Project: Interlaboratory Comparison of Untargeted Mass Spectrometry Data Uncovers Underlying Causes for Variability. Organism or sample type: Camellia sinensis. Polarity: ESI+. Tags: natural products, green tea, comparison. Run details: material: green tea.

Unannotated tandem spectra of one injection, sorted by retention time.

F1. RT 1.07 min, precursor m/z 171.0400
153.0193 999
130.9671 502
128.9515 340
127.0394 443
125.0245 318
112.9562 567
109.0288 613
107.0126 280
96.9621 517
89.9400 478

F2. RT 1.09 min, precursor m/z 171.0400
153.0186 999
130.9670 458
128.9520 301
127.0393 471
125.0243 254
112.9557 512
109.0283 608
107.0123 319
96.9619 410
89.9405 461

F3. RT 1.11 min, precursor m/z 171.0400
153.0176 691
130.9670 999
128.9519 588
127.0383 344
125.0250 201
112.9566 964
109.0283 421
107.0130 188
96.9615 803
89.9403 937

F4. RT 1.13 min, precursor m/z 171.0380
153.0170 288
130.9670 861
128.9519 503
127.0406 133
125.0219 103
112.9563 943
109.0300 175
96.9612 730
89.9405 999
71.9289 125

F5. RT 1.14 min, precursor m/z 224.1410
178.0726 60
167.0577 48
166.0570 127
165.0556 999
122.0699 41
121.0656 271
101.9497 42
97.9683 61
93.0705 271
79.0538 40

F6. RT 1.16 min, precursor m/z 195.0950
139.0688 69
138.0670 999
136.9340 63
135.0446 188
134.9545 140
133.9485 283
118.9255 237
113.9640 298
110.0710 104
72.9378 70

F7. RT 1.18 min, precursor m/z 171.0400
158.0845 125
153.0187 308
130.9673 999
129.9541 99
128.9514 472
113.9627 114
112.9568 995
109.0281 135
96.9615 668
89.9406 816

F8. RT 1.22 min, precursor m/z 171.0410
158.0812 189
153.0174 165
130.9670 936
129.9529 116
128.9514 501
113.9609 117
112.9564 843
96.9614 795
89.9402 999
72.9373 111

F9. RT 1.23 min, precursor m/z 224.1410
200.0544 40
166.0617 73
165.0551 999
154.0512 39
139.0384 73
122.0710 52
121.0654 257
101.9507 49
93.0704 297
79.0535 51

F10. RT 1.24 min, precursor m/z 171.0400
158.0818 130
153.0159 129
130.9667 999
128.9508 507
112.9568 906
96.9615 727
89.9399 873
89.0730 82
72.9374 87
71.9294 66

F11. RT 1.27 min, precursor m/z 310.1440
293.1194 216
292.1172 999
265.1271 150
264.1225 724
246.1148 129
178.0861 225
166.0857 458
132.0811 263
120.0816 362
97.0284 88

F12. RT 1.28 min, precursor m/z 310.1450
293.1210 174
292.1181 999
265.1251 152
264.1230 992
246.1145 210
244.0947 176
178.0863 248
166.0867 528
132.0806 247
120.0822 354

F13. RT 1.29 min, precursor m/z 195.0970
181.0958 154
163.0875 298
138.0668 999
135.0877 103
135.0456 153
134.9563 164
133.9488 277
118.9256 244
113.9646 160
110.0727 106

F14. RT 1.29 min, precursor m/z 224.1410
166.0607 89
165.9111 48
165.0550 999
133.9487 39
121.0656 268
101.9527 55
97.9701 57
93.0695 340
79.0547 49
60.0817 35

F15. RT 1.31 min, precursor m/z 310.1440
293.1207 150
292.1180 999
265.1209 86
264.1239 739
246.1099 193
244.0986 121
178.0862 218
166.0872 399
132.0805 210
120.0811 344

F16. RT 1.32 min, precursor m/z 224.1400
177.0530 43
166.0609 108
165.0559 999
122.0686 48
121.0652 289
116.0744 38
97.9680 89
93.0706 281
79.0541 89
60.0827 51

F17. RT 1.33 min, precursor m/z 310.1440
293.1168 164
292.1177 999
264.1234 669
244.0962 139
178.0849 149
166.0862 331
143.0590 87
132.0824 184
120.0806 228
97.0291 105

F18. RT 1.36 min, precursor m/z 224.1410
166.0600 112
165.0550 999
141.9601 76
121.0648 253
119.0496 54
101.9495 58
97.9687 122
93.0692 306
91.0547 48
79.0550 67

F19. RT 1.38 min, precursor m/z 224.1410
166.0656 57
165.0550 999
141.9604 64
121.0656 272
119.0482 48
101.9494 153
97.9695 82
93.0701 363
91.0556 43
79.0539 76

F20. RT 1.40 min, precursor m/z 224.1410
166.0564 143
165.0554 999
141.9562 65
122.0694 35
121.0649 266
119.0499 40
101.9523 63
97.9713 65
93.0702 332
79.0547 52

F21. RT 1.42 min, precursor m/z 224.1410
182.9525 45
166.0589 120
165.0550 999
122.0706 50
121.0652 287
119.0516 42
101.9500 101
97.9692 102
93.0705 332
79.0543 74

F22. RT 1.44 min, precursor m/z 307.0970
292.1178 74
230.9164 184
230.9015 75
195.0656 68
181.0496 97
163.0407 110
152.0343 69
151.0399 134
140.0438 112
139.0391 999

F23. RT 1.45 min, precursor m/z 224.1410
166.0610 87
165.0554 999
121.0649 300
119.0496 34
101.9509 38
97.9705 145
94.0723 41
93.0704 321
79.0543 103
60.0809 50

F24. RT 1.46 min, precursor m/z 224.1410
166.0585 63
165.0554 999
142.9741 34
141.9581 36
121.0656 304
119.0494 59
101.9500 64
97.9713 59
93.0709 240
79.0564 87

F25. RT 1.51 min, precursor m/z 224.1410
182.0754 35
181.0678 67
166.0568 96
165.0548 999
141.9575 41
121.0647 195
119.0503 71
97.9698 94
93.0707 301
79.0551 58

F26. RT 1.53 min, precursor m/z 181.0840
164.0658 79
163.0624 999
163.0388 252
141.9591 206
138.0669 526
137.0836 504
135.0663 206
110.0726 156
108.0564 147
97.9694 402

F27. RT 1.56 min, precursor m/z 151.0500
135.0441 25
133.0290 139
125.0590 36
123.0457 334
113.9646 999
111.9678 103
72.9374 448
71.9523 36
70.9568 33
70.9408 35

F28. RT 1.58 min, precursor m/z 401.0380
360.9965 339
360.9682 115
359.9909 999
342.9916 106
330.9866 199
317.9910 103
269.9615 140
221.9610 120
179.0362 110
139.0395 243

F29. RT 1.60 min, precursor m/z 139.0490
121.0762 112
121.0282 251
111.0444 309
102.0146 999
100.9580 299
98.9619 776
97.9677 148
86.0043 151
80.9466 131
76.9964 130

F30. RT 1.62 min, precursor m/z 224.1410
166.0601 120
165.0554 999
141.9598 69
121.0655 275
119.0476 77
97.9697 216
93.0708 330
79.0539 62
60.0824 71
58.0644 55

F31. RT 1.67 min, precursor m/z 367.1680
350.1421 168
349.1400 705
332.1126 683
331.1272 232
276.1232 291
258.1138 179
230.1007 226
229.0966 999
218.0678 162
188.0714 419

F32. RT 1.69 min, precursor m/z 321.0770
305.0655 83
303.0498 199
275.0549 258
257.0444 141
229.0489 104
183.0287 284
151.0391 113
150.0316 77
139.0399 999
125.0242 124

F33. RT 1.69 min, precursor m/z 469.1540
319.0770 368
301.0956 441
301.0696 371
283.0830 400
247.0580 202
205.0493 374
181.0503 423
163.0394 647
151.0384 226
139.0396 999

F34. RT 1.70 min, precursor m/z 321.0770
305.0665 195
303.0506 110
275.0548 150
257.0453 87
183.0282 175
155.0344 115
153.0178 88
151.0398 138
139.0396 999
125.0230 82

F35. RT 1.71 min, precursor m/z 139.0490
121.9722 106
121.0291 198
111.0441 310
102.0145 999
100.9582 226
98.9854 219
98.9619 993
97.9699 104
93.0336 109
86.0028 258

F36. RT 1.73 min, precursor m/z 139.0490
121.0296 200
111.0444 521
102.0135 999
100.9568 208
98.9843 219
98.9618 863
93.0345 186
86.0024 117
80.9478 140
76.9987 119

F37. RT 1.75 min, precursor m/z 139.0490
121.0284 250
112.0427 117
111.0444 338
110.0741 101
102.0137 999
100.9566 278
98.9850 99
98.9613 860
97.9675 233
65.0388 172

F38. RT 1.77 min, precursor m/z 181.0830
165.0193 125
141.9585 512
140.9607 53
125.0550 112
124.0514 961
113.9651 167
100.9333 70
98.9621 127
97.9687 999
96.0566 93

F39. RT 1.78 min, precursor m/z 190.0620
172.0401 338
162.0556 268
150.9511 304
145.0493 77
144.0451 999
135.9270 65
135.0425 138
132.9420 155
102.9304 65
61.0112 64

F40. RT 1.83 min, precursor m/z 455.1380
437.1056 138
320.0774 113
307.0792 106
288.0880 104
269.0657 225
233.0446 110
181.0496 73
153.0186 76
151.0403 101
139.0395 999

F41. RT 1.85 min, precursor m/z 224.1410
166.0581 136
165.0553 999
141.9600 91
121.0649 294
101.9492 95
97.9700 158
93.0701 311
91.0544 51
79.0547 72
60.0830 44

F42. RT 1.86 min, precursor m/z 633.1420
615.1155 59
482.0812 139
481.0766 489
466.0846 149
465.0817 523
463.0829 122
314.0577 154
313.0545 999
295.0448 91
267.0500 60

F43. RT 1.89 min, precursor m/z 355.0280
317.9835 416
314.9943 128
314.0840 79
313.0907 80
276.9807 90
233.0296 82
164.9670 131
163.0411 186
139.0406 999
123.0463 95

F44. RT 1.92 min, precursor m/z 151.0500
135.0431 68
133.0292 544
124.0494 73
123.0444 999
113.9642 643
111.9717 83
107.0502 70
95.0487 87
77.0388 84
72.9371 391

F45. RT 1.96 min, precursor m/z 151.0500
133.0294 28
125.0258 22
123.0447 131
113.9645 999
111.9697 72
105.0330 22
95.0483 21
72.9375 434
70.9576 38
70.9428 34

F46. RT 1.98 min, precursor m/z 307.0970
289.0698 21
223.0604 35
195.0654 27
181.0496 113
169.0503 45
163.0394 101
151.0394 55
140.0428 83
139.0398 999

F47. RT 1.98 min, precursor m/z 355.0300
169.0476 53
164.0441 107
163.0398 999
153.0185 150
145.0309 45
139.0406 74
135.0433 89
123.0438 35
117.0347 53
89.0389 26

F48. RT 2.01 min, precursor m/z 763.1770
443.0977 322
425.0860 355
317.0652 249
305.0663 999
287.0550 599
277.0715 172
263.0547 170
155.0352 166
151.0392 213
139.0402 262

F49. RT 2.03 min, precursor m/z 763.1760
443.0967 470
426.0894 206
425.0867 960
317.0638 290
305.0659 999
287.0558 519
275.0553 375
179.0343 205
151.0405 208
139.0402 346

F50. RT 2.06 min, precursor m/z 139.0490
121.0288 179
111.0452 413
102.0124 999
100.9574 301
98.9879 197
98.9610 743
97.9664 55
93.0338 387
86.0053 73
65.0398 57

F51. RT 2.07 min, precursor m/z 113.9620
90.0475 381
85.0515 542
84.0468 446
83.0569 710
77.0373 738
72.9371 999
71.0503 419
65.0390 364
58.0677 564
57.9028 391

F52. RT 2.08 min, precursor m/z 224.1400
167.0695 137
166.0594 128
165.0551 999
165.0211 158
160.9913 276
156.0161 142
151.0407 175
121.0651 325
97.9689 198
93.0707 322

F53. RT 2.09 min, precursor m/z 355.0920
315.9966 283
314.9965 368
313.0718 218
265.0656 299
212.0046 204
193.0538 268
163.0411 283
139.0412 736
137.0561 403
112.0751 999

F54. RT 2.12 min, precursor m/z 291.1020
275.0538 54
207.0654 138
165.0551 155
163.0409 40
150.1111 96
147.0441 142
140.0425 74
139.0396 999
124.0486 41
123.0450 324

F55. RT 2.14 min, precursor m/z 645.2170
472.0967 49
471.0926 199
320.0839 40
319.0809 202
301.0695 56
176.1107 103
175.1085 999
158.0813 65

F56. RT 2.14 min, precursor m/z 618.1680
472.0963 227
471.0921 724
321.0607 108
320.0853 92
319.0816 540
302.0726 156
301.0710 999
163.0394 179
153.0191 59
151.0398 127

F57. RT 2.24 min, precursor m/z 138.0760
123.0431 206
122.0236 59
111.0753 82
110.0718 999
109.0397 66
98.9874 59
98.9616 210
97.0378 61
83.0620 236
69.0459 148

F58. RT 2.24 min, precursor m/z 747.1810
425.0873 393
409.0917 403
305.0654 803
289.0706 999
287.0548 629
275.0556 363
247.0609 382
151.0394 356
139.0397 502
127.0394 295

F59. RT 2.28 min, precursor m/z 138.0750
123.0427 143
111.0470 77
110.0711 999
109.0416 105
100.9587 87
98.9831 170
98.9615 341
97.9717 71
97.0648 111
83.0587 253

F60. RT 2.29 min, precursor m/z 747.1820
443.0988 619
425.0869 605
317.0667 471
305.0670 634
287.0563 999
275.0548 370
179.0347 224
139.0402 253
127.0401 498
123.0451 382

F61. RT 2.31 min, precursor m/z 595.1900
577.1569 326
559.1451 374
541.1355 300
511.1244 257
475.1242 296
458.1166 259
457.1138 999
439.1032 282
427.1032 286
409.0928 288

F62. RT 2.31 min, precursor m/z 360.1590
342.1363 83
325.1031 80
268.9955 99
209.1025 118
208.0981 999
193.0509 92
191.0700 119
153.0179 143
139.0395 77
123.0466 113

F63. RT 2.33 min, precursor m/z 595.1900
577.1554 360
559.1447 348
541.1320 269
523.1245 265
475.1230 311
457.1139 999
439.1024 258
427.1037 383
409.0926 346
379.0804 274

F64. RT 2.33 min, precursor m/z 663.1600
497.0957 49
496.0993 283
495.0937 999
463.0664 33
327.0500 113
147.0451 134
139.0409 28

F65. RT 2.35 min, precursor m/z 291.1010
231.0653 35
207.0659 141
165.0554 208
163.0392 32
151.0404 37
147.0443 170
140.0434 85
139.0398 999
124.0483 31
123.0447 407

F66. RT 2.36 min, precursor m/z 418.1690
401.1435 51
400.1402 179
355.0838 66
327.0873 97
274.1078 44
262.1078 151
251.1116 156
250.1085 999
205.0506 190
177.0547 39

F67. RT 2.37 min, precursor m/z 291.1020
207.0662 147
169.0502 28
165.0557 210
151.0398 28
147.0450 160
140.0433 77
139.0748 52
139.0402 999
124.0483 36
123.0451 449

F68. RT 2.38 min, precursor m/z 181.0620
163.0404 156
153.0566 246
141.9593 367
139.0390 296
135.0432 144
113.9657 116
100.9315 106
98.9629 166
97.9687 999
93.0319 74

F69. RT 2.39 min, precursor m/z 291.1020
207.0653 154
169.0502 34
165.0555 217
163.0401 30
151.0394 37
147.0448 171
140.0429 107
139.0398 999
124.0485 33
123.0448 460

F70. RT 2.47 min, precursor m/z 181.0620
181.0655 67
165.0202 237
163.0399 112
141.9589 422
139.0420 97
100.9577 111
100.9331 124
98.9610 149
97.9692 999
95.9751 70

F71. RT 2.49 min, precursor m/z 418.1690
401.1431 79
400.1393 297
355.0816 105
327.0866 147
274.1078 90
262.1079 263
251.1111 153
250.1076 999
205.0499 157
139.0404 86

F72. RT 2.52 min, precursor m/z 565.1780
547.1449 482
529.1344 643
511.1240 773
499.1239 406
481.1132 390
457.1117 254
428.1059 262
427.1029 999
409.0923 740
379.0814 306

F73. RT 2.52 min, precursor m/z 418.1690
401.1433 36
400.1395 144
355.0799 41
327.0857 59
274.1080 30
262.1073 100
251.1110 154
250.1078 999
205.0498 148
177.0553 37

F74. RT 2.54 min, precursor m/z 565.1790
547.1454 336
529.1350 516
512.1270 222
511.1241 686
499.1243 317
481.1133 344
428.1068 250
427.1031 999
409.0925 698
379.0820 240

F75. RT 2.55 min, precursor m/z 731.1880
427.1029 359
409.0925 849
301.0724 441
289.0711 999
287.0567 325
275.0558 382
247.0594 415
139.0398 302
127.0390 495
123.0451 394

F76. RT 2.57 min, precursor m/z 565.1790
547.1442 565
529.1345 754
511.1237 880
499.1238 475
481.1141 534
445.1100 382
427.1030 999
409.0933 872
397.0932 345
379.0809 405

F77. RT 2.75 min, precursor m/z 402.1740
384.1450 281
362.0027 71
360.9985 193
342.9903 109
317.9821 72
311.0905 92
262.1074 173
251.1126 133
250.1078 999
205.0502 206

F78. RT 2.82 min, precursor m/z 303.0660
288.0572 60
287.0542 226
203.0353 99
180.0395 104
179.0346 999
161.0250 55
153.0557 64
153.0194 389
139.0405 122
111.0086 57

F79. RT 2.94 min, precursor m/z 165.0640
147.0444 115
127.9673 86
126.9556 180
125.9571 222
124.9568 999
113.9633 80
108.9633 269
94.9685 84
94.9577 84
84.9593 330

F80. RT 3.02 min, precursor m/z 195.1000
179.1074 171
145.0279 59
139.0695 92
138.0671 999
135.1165 100
135.0449 82
133.1008 85
113.9642 537
110.0693 78
72.9372 165

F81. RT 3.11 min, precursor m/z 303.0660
285.0387 223
265.9802 221
259.0630 261
246.0896 222
244.0711 360
229.0503 285
195.0949 232
163.0396 200
153.0181 482
139.0409 999

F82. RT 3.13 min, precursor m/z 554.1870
416.1289 31
385.1455 39
384.1438 146
282.0983 48
273.0763 53
263.1109 37
262.1085 176
251.1102 170
250.1073 999
205.0488 118

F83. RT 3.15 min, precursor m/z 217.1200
199.0968 74
174.0849 70
173.0813 671
156.0746 96
155.0710 999
127.0762 60
111.0445 531
101.0604 87
89.0603 46
83.0496 95

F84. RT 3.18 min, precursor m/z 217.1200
199.0964 76
177.0915 274
174.0847 60
173.0811 656
156.0741 85
155.0705 999
127.0752 62
111.0446 569
101.0604 80
83.0495 99

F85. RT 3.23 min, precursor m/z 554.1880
385.1462 86
384.1435 209
339.0868 109
311.0929 45
263.1125 150
262.1077 999
250.1083 177
217.0521 45
153.0189 32
123.0440 36

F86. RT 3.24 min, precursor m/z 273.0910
255.0658 80
189.0546 72
163.0742 86
163.0384 69
153.0202 138
147.0450 171
139.0406 90
124.0482 106
123.0447 999
111.0082 55

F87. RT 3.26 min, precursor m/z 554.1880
385.1466 30
384.1445 121
263.1114 24
262.1076 154
251.1103 146
250.1077 999
205.0498 92

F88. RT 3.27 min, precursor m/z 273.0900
215.0978 105
191.0676 106
189.0545 131
175.1099 122
163.0761 109
153.0186 421
149.0594 124
147.0455 370
139.0387 318
123.0448 999

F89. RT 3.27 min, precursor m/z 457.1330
289.0686 28
273.0758 146
168.0389 42
167.0343 426
153.0213 57
151.0403 164
140.0399 49
139.0399 999
124.0464 62
123.0447 869

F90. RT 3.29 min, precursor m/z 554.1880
385.1471 47
384.1431 119
263.1072 50
262.1071 189
251.1120 207
250.1080 999
205.0496 99
153.0232 30

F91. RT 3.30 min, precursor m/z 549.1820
510.1355 91
404.1034 163
403.1001 999
385.0932 327
368.0860 124
367.0794 575
337.0719 320
232.0945 121
153.0171 127
139.0410 103

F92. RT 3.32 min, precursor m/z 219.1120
189.0930 709
179.1088 584
178.1255 813
177.0914 616
163.0412 472
136.9320 999
134.9577 380
133.1022 408
119.0500 521
91.0547 350

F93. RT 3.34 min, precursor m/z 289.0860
247.0594 60
205.0520 196
179.0697 74
163.0405 388
153.0203 128
151.0401 56
140.0432 100
139.0399 999
123.0443 108
111.0082 48

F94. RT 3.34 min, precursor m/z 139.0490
123.0394 226
121.0324 262
115.0542 184
111.0432 192
110.0733 173
102.0130 852
100.9581 184
98.9844 342
98.9610 999
80.9733 165

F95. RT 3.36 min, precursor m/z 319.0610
309.1028 363
263.0596 522
218.0520 274
217.0537 999
173.0281 713
163.0735 447
162.9874 353
151.0323 371
147.0476 289
139.0412 277

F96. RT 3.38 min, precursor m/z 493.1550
333.0855 55
332.0853 156
331.1211 33
331.0815 999
289.0707 53
163.0345 24
151.0394 24
147.0478 61
139.0404 175
127.0389 24

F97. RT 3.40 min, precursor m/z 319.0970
279.0552 57
197.0430 72
179.0338 64
168.0392 91
167.0346 999
165.0554 189
153.0158 51
147.0449 241
123.0453 146
119.0506 32

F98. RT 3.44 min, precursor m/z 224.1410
182.9638 39
166.0603 85
165.0552 999
141.9594 68
121.0649 274
119.0487 64
101.9508 190
97.9684 138
93.0706 271
79.0543 91

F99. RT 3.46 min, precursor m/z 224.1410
166.0581 131
165.0551 999
163.0701 53
141.9631 101
141.9371 44
121.0657 303
101.9507 112
97.9687 161
93.0705 409
79.0546 69

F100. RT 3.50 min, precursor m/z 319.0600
238.0898 275
233.0156 449
190.0612 253
189.0243 243
177.0556 999
163.0768 241
145.0293 338
139.0385 427
125.0256 237
77.9701 261
